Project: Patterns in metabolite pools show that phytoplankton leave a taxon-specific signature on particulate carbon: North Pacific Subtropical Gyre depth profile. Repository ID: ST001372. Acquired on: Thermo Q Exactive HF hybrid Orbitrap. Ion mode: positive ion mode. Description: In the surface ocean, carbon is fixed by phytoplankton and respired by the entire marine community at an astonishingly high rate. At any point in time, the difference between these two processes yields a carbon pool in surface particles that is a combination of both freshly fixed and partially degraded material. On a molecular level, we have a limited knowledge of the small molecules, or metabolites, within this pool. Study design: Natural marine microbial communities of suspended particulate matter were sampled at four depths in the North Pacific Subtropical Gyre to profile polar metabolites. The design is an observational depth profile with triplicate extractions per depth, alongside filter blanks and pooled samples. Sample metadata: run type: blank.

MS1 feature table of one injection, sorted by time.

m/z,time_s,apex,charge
197.154,64,9.1e4,-
153.066,64,8.8e4,-
223.097,64,8.2e4,-
211.170,64,7.6e4,-
183.138,64,7.3e4,-
149.060,64,7.2e4,-
145.050,64,6.4e4,-
157.061,64,5.9e4,-
131.071,64,5.6e5,-
201.131,64,5.5e5,-
256.176,64,5.4e5,-
249.042,64,5.4e5,-
210.059,64,4.9e5,-
99.045,64,4.8e5,-
144.102,64,4.5e5,-
100.113,64,4.3e5,-
127.039,64,4.1e5,-
228.144,64,4.1e5,-
193.107,64,4.1e5,-
180.160,64,3.8e5,-
210.134,64,3.7e5,-
110.060,64,3.4e5,-
261.094,64,3.1e5,-
122.081,64,3.1e5,-
261.112,64,3.0e5,-
114.055,64,2.7e5,-
93.074,64,2.7e5,-
96.045,64,2.6e5,-
101.060,64,2.6e5,-
216.096,64,2.5e5,-
259.148,64,2.5e5,-
115.076,64,2.4e5,-
126.066,64,2.4e5,-
132.066,64,2.4e5,-
126.055,64,2.4e5,-
268.212,64,2.3e5,-
124.040,64,2.3e5,-
226.165,64,2.3e5,-
460.293,64,2.3e5,-
270.155,64,2.2e5,-
117.055,64,2.2e5,-
112.051,64,2.2e5,-
112.076,64,2.2e5,-
149.081,64,2.2e5,-
127.076,64,2.2e5,-
253.176,64,2.2e5,-
436.221,64,1.9e5,-
128.071,64,1.9e5,-
126.137,64,1.9e5,-
203.092,64,1.8e5,-
282.191,64,1.8e5,-
641.463,64,1.8e5,-
157.086,64,1.8e5,-
241.178,64,1.7e5,-
157.097,64,1.7e5,-
144.066,64,1.7e5,-
139.076,64,1.7e5,-
223.580,64,1.7e5,-
205.016,64,1.7e5,-
95.061,64,1.7e5,-
129.055,64,1.7e5,-
138.054,64,1.6e5,-
102.067,64,1.6e5,-
224.012,64,1.5e5,-
169.086,64,1.5e5,-
96.056,64,1.4e5,-
171.102,64,1.3e5,-
158.118,64,1.3e5,-
256.116,64,1.3e5,-
155.070,64,1.3e5,-
419.206,64,1.3e5,-
469.179,64,1.2e5,-
185.024,64,1.2e5,-
277.176,64,1.2e5,-
256.139,64,1.2e5,-
142.086,64,1.2e5,-
184.986,64,1.1e5,-
294.228,64,1.1e5,-
183.989,64,1.1e5,-
125.060,64,1.1e5,-
200.038,64,1.1e5,-
124.051,64,1.1e5,-
251.160,64,1.0e5,-
152.082,64,1.0e5,-
191.092,64,9.7e4,-
185.081,64,9.4e4,-
250.165,64,9.2e4,-
187.133,64,8.5e4,-
113.035,64,8.4e4,-
138.055,64,8.3e4,-
103.039,64,7.4e4,-
93.070,64,6.3e4,-
249.095,64,5.2e5,-
126.044,64,4.7e5,-
145.538,64,3.6e5,-
117.039,64,2.7e5,-
141.091,64,1.8e5,-
248.034,64,1.8e5,-
100.051,64,1.8e5,-
222.626,64,1.5e5,-
